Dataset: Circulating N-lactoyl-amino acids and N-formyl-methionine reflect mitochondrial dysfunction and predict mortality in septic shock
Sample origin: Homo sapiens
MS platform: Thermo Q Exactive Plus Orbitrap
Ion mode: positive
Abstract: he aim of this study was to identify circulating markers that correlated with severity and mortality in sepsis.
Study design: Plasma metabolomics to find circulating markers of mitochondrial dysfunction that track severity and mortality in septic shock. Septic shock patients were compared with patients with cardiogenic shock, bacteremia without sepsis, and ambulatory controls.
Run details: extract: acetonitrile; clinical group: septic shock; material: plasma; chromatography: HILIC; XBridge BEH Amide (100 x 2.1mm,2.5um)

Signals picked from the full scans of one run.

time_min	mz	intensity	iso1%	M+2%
4.12	305.163	1.5e5	-	-
4.12	623.182	1.3e5	-	-
4.12	584.171	1.2e5	-	-
4.12	477.213	1.2e5	-	-
4.12	890.013	1.2e5	-	-
4.12	104.062	1.1e5	-	-
4.12	79.054	1.1e5	-	-
4.12	156.077	1.0e5	-	-
4.12	74.024	1.0e5	-	-
4.12	228.232	8.7e4	-	-
4.12	174.055	8.7e4	-	-
4.12	685.925	8.6e4	-	-
4.12	236.030	8.5e4	-	-
4.12	194.102	7.3e4	-	-
4.12	282.027	6.9e4	-	-
4.12	502.221	6.0e4	-	-
4.12	233.020	5.2e4	-	-
4.12	145.076	5.1e4	-	-
4.12	239.064	4.9e4	-	-
4.12	422.195	4.8e4	-	-
4.12	133.097	4.4e4	-	-
4.12	378.240	4.0e4	-	-
4.12	78.046	3.4e4	-	-
4.12	117.102	3.0e4	-	-
4.14	175.079	7.5e5	-	-
4.14	253.056	6.2e5	14	-
4.14	247.048	5.3e5	-	-
4.14	397.111	4.8e5	23	-
4.14	136.076	4.5e5	-	-
4.14	281.113	3.9e5	-	-
4.14	85.028	3.6e5	-	-
4.14	234.167	3.1e5	-	-
4.14	702.952	2.1e5	-	-
4.14	204.042	2.0e5	-	-
4.14	723.881	1.9e5	-	-
4.14	236.171	1.9e5	-	-
4.14	316.114	1.4e5	-	-
4.14	440.117	1.2e5	-	-
4.14	176.139	1.1e5	-	-
4.14	163.086	1.1e5	-	-
4.14	408.179	1.1e5	-	-
4.14	651.371	1.1e5	-	-
4.14	760.584	1.1e5	49	-
4.14	117.114	1.1e5	-	-
4.14	115.075	1.0e5	-	-
4.14	794.467	9.9e4	-	-
4.14	275.124	8.6e4	-	-
4.14	214.090	8.6e4	-	-
4.14	759.572	6.8e4	-	-
4.14	289.071	6.8e4	-	-
4.14	244.063	6.3e4	-	-
4.14	338.095	6.2e4	-	-
4.14	71.049	6.1e4	-	-
4.14	183.076	5.8e4	-	-
4.14	334.137	5.6e4	-	-
4.14	529.220	5.4e4	-	-
4.14	417.165	4.4e4	-	-
4.14	200.092	4.3e4	-	-
4.14	128.082	4.2e4	-	-
4.16	290.135	6.8e5	11	-
4.16	114.091	5.1e5	-	-
4.16	296.149	4.8e5	19	-
4.16	707.907	3.4e5	-	-
4.16	303.095	2.8e5	-	-
4.16	166.098	2.4e5	-	-
4.16	646.416	2.4e5	41	-
4.16	261.094	2.2e5	-	-
4.16	226.024	2.1e5	-	-
4.16	226.082	1.3e5	-	-
4.16	455.070	1.2e5	-	-
4.16	173.081	1.2e5	-	-
4.16	709.904	1.2e5	-	-
4.16	214.143	1.2e5	-	-
4.16	120.088	1.1e5	-	-
4.16	257.155	1.0e5	-	-
4.16	110.071	8.4e4	-	-
4.16	368.755	8.3e4	-	-
4.16	203.053	7.1e4	-	-
4.16	375.098	7.0e4	-	-
4.16	297.106	6.1e4	-	-
4.16	263.056	5.0e4	-	-
4.16	351.158	4.6e4	-	-
4.18	268.009	1.7e5	-	-
4.18	490.286	1.5e5	-	-
4.18	591.317	1.1e5	-	-
4.18	154.061	9.6e4	-	-
4.20	187.058	2.4e5	-	-
4.20	135.003	1.8e5	-	-
4.20	446.260	1.8e5	-	-
4.20	213.087	1.2e5	-	-
4.20	223.021	7.4e4	-	-
4.20	326.146	6.7e4	-	-
4.22	246.108	7.0e5	11	-
4.22	176.066	6.7e5	-	-
4.22	402.233	3.8e5	-	-
4.22	368.253	1.9e5	-	-
4.22	817.020	9.6e4	-	-
4.22	138.013	8.2e4	-	-
4.22	758.569	8.1e4	-	-
4.22	137.071	6.2e4	-	-
4.22	217.068	5.0e4	-	-
4.22	478.197	4.9e4	-	-
4.22	304.161	4.0e4	-	-
4.22	173.103	3.7e4	-	-
4.22	182.093	3.5e4	-	-
4.24	257.074	4.4e5	-	-
4.24	358.207	3.2e5	-	-
4.24	273.048	1.8e5	-	-
4.24	158.093	1.7e5	-	-
4.24	88.870	1.4e5	-	-
4.24	964.920	1.2e5	-	-
4.24	188.092	9.6e4	-	-
4.24	131.278	8.1e4	-	-
4.24	160.097	7.3e4	-	-
4.24	104.769	7.2e4	-	-
4.24	248.043	5.4e4	-	-
4.24	528.198	5.3e4	-	-
4.24	122.071	4.3e4	-	-
4.24	217.107	4.2e4	-	-
4.24	170.081	3.2e4	-	-
4.24	180.102	3.1e4	-	-
4.24	179.064	2.8e4	-	-
4.26	80.050	4.5e5	-	-
4.26	981.951	3.2e5	38	-
4.26	985.947	1.7e5	39	-
4.26	312.116	7.5e4	-	-
4.26	75.031	5.7e4	-	-
4.26	159.076	3.4e4	-	-
4.26	495.237	3.3e4	-	-
4.28	173.128	3.6e5	-	-
4.28	314.181	2.6e5	-	-
4.28	101.105	2.3e5	-	-
4.28	366.187	9.4e4	-	-
4.28	88.317	9.1e4	-	-
4.28	104.769	9.0e4	-	-
4.28	190.107	5.8e4	-	-
4.28	178.036	4.4e4	-	-
4.28	424.200	4.3e4	-	-
4.28	101.216	3.4e4	-	-
4.28	227.235	2.9e4	-	-
4.28	397.200	2.8e4	-	-
4.30	212.103	9.6e5	9	-
4.30	115.087	7.1e5	5	-
4.30	86.427	7.0e5	-	-
4.30	88.431	3.3e5	-	-
4.30	100.992	2.3e5	-	-
4.30	132.066	1.5e5	-	-
4.30	86.426	1.2e5	-	-
4.30	90.055	1.2e5	-	-
4.30	898.935	1.1e5	-	-
4.30	558.883	1.0e5	-	-
4.30	822.920	9.9e4	-	-
4.30	313.931	9.9e4	-	-
4.30	891.941	9.2e4	-	-
4.30	137.082	8.7e4	-	-
4.30	93.065	7.5e4	-	-
4.30	132.113	6.6e4	-	-
4.30	198.719	6.5e4	-	-
4.30	395.195	5.2e4	-	-
4.30	346.131	3.3e4	-	-
4.30	818.887	3.1e4	-	-
4.30	659.805	3.0e4	-	-
4.30	399.347	2.9e4	-	-
4.32	582.126	6.4e5	19	-
4.32	598.088	2.6e5	27	-
4.32	245.077	1.4e5	-	-
4.32	275.110	1.3e5	-	-
4.32	414.053	9.1e4	-	-
4.32	97.076	5.7e4	-	-
4.32	286.061	4.1e4	-	-
4.32	174.112	3.9e4	-	-
4.32	70.065	3.0e4	-	-
4.32	197.001	2.8e4	-	-
4.34	242.068	4.4e5	20	-
4.34	396.043	3.6e5	14	-
4.34	629.496	2.8e5	41	-
4.34	253.128	2.7e5	-	-
4.34	270.155	2.4e5	-	-
4.34	263.139	1.4e5	-	-
4.34	604.108	1.1e5	-	-
4.34	162.022	6.9e4	-	-
4.34	125.004	5.9e4	-	-
4.34	324.058	4.9e4	-	-
4.34	209.056	4.3e4	-	-
4.34	200.092	3.2e4	-	-
4.34	278.106	3.1e4	-	-
4.36	276.181	8.0e5	12	-
4.36	142.086	5.1e5	-	-
4.36	171.017	3.3e5	-	-
4.36	519.088	2.4e5	24	17
4.36	258.074	2.0e5	-	-
4.36	116.034	1.6e5	-	-
4.36	931.897	1.0e5	-	-
4.36	202.107	8.1e4	-	-
4.36	134.058	6.9e4	-	-
4.36	374.035	6.5e4	-	-
4.36	289.060	6.3e4	-	-
4.36	546.254	5.3e4	-	-
4.36	126.012	4.4e4	-	-
4.36	264.155	4.4e4	-	-
4.36	462.270	4.2e4	-	-
4.36	390.009	3.7e4	-	-
4.36	87.046	3.4e4	-	-
4.36	268.062	3.1e4	-	-
4.36	96.081	3.0e4	-	-
4.36	290.269	2.8e4	-	-
4.38	111.053	2.9e5	-	-
4.38	209.102	1.8e5	-	-
4.38	606.348	9.9e4	-	-
4.38	159.113	9.7e4	-	-
4.38	89.071	8.6e4	-	-
4.38	615.373	7.5e4	-	-
4.38	286.107	6.9e4	-	-
4.38	403.320	6.3e4	-	-
4.38	385.310	6.0e4	-	-
4.38	397.080	5.2e4	-	-
4.38	381.106	4.9e4	-	-
4.38	377.192	3.8e4	-	-
4.40	80.049	4.6e5	-	-
4.40	202.119	4.5e5	8	-
4.40	100.076	2.5e5	-	-
4.40	632.400	1.2e5	39	-
4.40	304.161	1.0e5	-	-
4.40	279.134	8.4e4	-	-
4.40	883.825	5.7e4	-	-
4.40	821.825	5.0e4	-	-
4.42	221.092	4.7e5	-	-
4.42	88.076	3.9e5	-	-
4.42	268.090	3.1e5	-	-
4.42	284.064	1.1e5	-	-
4.42	160.097	8.5e4	-	-
4.42	237.087	7.9e4	-	-
4.42	361.246	7.2e4	45	-
4.42	274.165	6.0e4	-	-
4.42	637.355	5.3e4	-	-
4.42	182.081	5.0e4	-	-
4.42	572.235	3.2e4	-	-
4.42	301.117	3.1e4	-	-
4.42	188.128	3.0e4	-	-
4.44	221.045	6.5e5	8	-
4.44	906.940	5.8e5	32	-
4.44	199.063	3.9e5	-	-
4.44	133.099	3.2e5	-	-
4.44	267.059	3.0e5	-	-
4.44	857.802	2.4e5	22	37
4.44	243.074	9.8e4	-	-
4.44	801.848	9.4e4	-	-
4.44	127.050	8.5e4	-	-
4.44	237.019	8.1e4	-	-
4.44	930.937	6.9e4	-	-
4.44	392.095	6.3e4	-	-
4.44	115.075	5.7e4	-	-
4.44	219.134	4.9e4	-	-
4.44	337.176	4.4e4	-	-
4.44	873.775	4.2e4	-	-
4.44	228.995	4.2e4	-	-
4.44	97.065	3.5e4	-	-
4.44	400.270	2.9e4	-	-
4.46	348.104	9.6e5	12	-
4.46	176.066	7.2e5	7	-
4.46	928.922	2.6e5	-	-
4.46	172.097	2.5e5	-	-
4.46	152.068	2.1e5	-	-
4.46	370.085	1.6e5	-	-
4.46	174.050	1.0e5	-	-
4.46	131.084	8.5e4	-	-
4.46	234.024	7.8e4	-	-
4.46	329.142	7.1e4	-	-
4.46	156.065	6.7e4	-	-
4.46	884.822	6.2e4	-	-
4.46	82.065	6.1e4	-	-
4.46	275.124	5.8e4	-	-
4.46	297.106	4.9e4	-	-
4.46	192.040	4.7e4	-	-
4.46	262.140	4.4e4	-	-
4.46	248.043	4.3e4	-	-
4.46	194.079	4.1e4	-	-
4.46	158.081	4.0e4	-	-
4.46	174.076	3.7e4	-	-
4.46	905.807	3.4e4	-	-
4.46	112.076	2.9e4	-	-
4.48	88.076	4.7e5	5	-
4.48	86.060	3.5e5	-	-
4.48	104.992	3.4e5	-	-
4.48	162.112	2.7e5	-	-
4.48	138.055	2.5e5	-	-
4.48	155.010	2.1e5	-	-
4.48	198.974	2.0e5	-	-
4.48	99.055	1.7e5	-	-
4.48	392.067	1.2e5	-	-
4.48	353.192	1.1e5	-	-
4.48	186.112	1.1e5	-	-
4.48	98.071	8.3e4	-	-
4.48	189.179	7.2e4	-	-
4.48	216.058	6.7e4	-	-
4.48	171.113	6.6e4	-	-
4.48	258.069	5.4e4	-	-
4.48	195.121	4.5e4	-	-
4.50	192.123	8.9e5	10	44
4.50	128.954	6.1e5	-	-
4.50	162.076	2.7e5	-	-
4.50	199.058	2.4e5	-	-
4.50	80.948	1.9e5	-	-
4.50	206.040	1.7e5	-	-
4.50	144.928	1.4e5	-	-
4.50	951.911	6.5e4	48	-
4.50	198.087	5.9e4	-	-
4.50	383.259	4.9e4	-	-
4.50	592.369	4.1e4	-	-
4.52	204.087	7.7e5	8	-
4.52	102.055	4.4e5	-	-
4.52	128.071	4.2e5	-	-
4.52	186.076	2.8e5	-	-
4.52	262.038	2.3e5	-	-
4.52	277.176	1.8e5	-	-
4.52	184.058	1.7e5	-	-
4.52	230.139	1.6e5	-	-
4.52	129.102	1.6e5	-	-
4.52	126.055	1.1e5	-	-
4.52	306.002	1.0e5	-	-
4.52	465.169	9.9e4	-	-
4.52	99.067	9.1e4	-	-
4.52	190.045	8.3e4	-	-
4.52	146.980	7.1e4	-	-
4.52	187.058	7.0e4	-	-
4.52	386.125	6.9e4	-	-
4.52	189.073	6.9e4	-	-
4.52	116.082	5.5e4	-	-
4.52	117.102	4.5e4	-	-
4.52	284.020	4.3e4	-	-
4.52	302.038	4.2e4	-	-
4.52	285.105	4.2e4	-	-
4.52	117.066	4.1e4	-	-
4.52	96.922	3.8e4	-	-
4.54	114.055	9.8e5	-	-
4.54	142.086	7.7e5	7	-
4.54	188.176	7.3e5	-	-
4.54	132.066	6.9e5	-	-
4.54	162.014	6.6e5	-	-
4.54	154.047	4.4e5	-	-
4.54	85.028	4.3e5	-	-
4.54	148.043	4.2e5	-	-
4.54	926.912	3.9e5	28	-
4.54	144.066	3.6e5	-	-
4.54	203.053	3.2e5	-	-
4.54	359.124	2.9e5	14	-
4.54	199.001	2.7e5	-	-
4.54	129.066	2.5e5	-	-
4.54	430.161	2.0e5	-	-
4.54	384.267	1.9e5	39	-
4.54	222.155	1.8e5	-	-
4.54	144.982	1.7e5	-	-
4.54	251.981	1.7e5	-	-
4.54	184.037	1.6e5	-	-
4.54	276.025	9.5e4	-	-
4.54	288.087	9.3e4	-	-
4.54	111.055	8.7e4	-	-
4.54	159.065	8.6e4	-	-
4.54	73.076	8.3e4	-	-
4.54	82.945	8.2e4	-	-
4.54	189.123	8.0e4	-	-
4.54	234.015	7.6e4	-	-
4.54	375.098	7.5e4	-	-
4.54	279.031	7.3e4	-	-
4.54	72.044	6.7e4	-	-
4.54	127.087	6.0e4	-	-
4.54	107.967	5.9e4	-	-
4.54	408.099	5.8e4	-	-
4.54	147.022	5.7e4	-	-
4.54	103.050	5.5e4	-	-
4.54	75.100	5.2e4	-	-
4.54	88.022	4.7e4	-	-
4.54	74.023	4.7e4	-	-
4.54	265.116	4.2e4	-	-
4.54	123.055	4.1e4	-	-
4.54	131.081	3.5e4	-	-
4.54	78.956	3.3e4	-	-
4.54	279.102	2.9e4	-	-
4.56	102.055	8.1e5	-	-
4.56	200.128	6.6e5	-	-
4.56	222.097	5.3e5	6	-
4.56	246.095	5.1e5	-	-
4.56	151.058	2.9e5	-	-
4.56	87.026	2.7e5	-	-
4.56	243.139	2.7e5	-	-
4.56	228.117	2.0e5	-	-
4.56	102.037	1.8e5	-	-
4.56	220.151	1.7e5	-	-
4.56	350.121	1.5e5	-	-
4.56	457.161	1.5e5	-	-
4.56	151.055	1.3e5	-	-
4.56	240.120	9.8e4	-	-
4.56	165.013	9.6e4	-	-
4.56	134.031	9.3e4	-	-
4.56	302.196	4.6e4	-	-
4.56	153.066	3.6e4	-	-
4.56	247.079	3.5e4	-	-
4.58	561.073	5.0e5	23	31
4.58	163.053	1.5e5	-	-
4.60	898.150	9.7e5	-	-
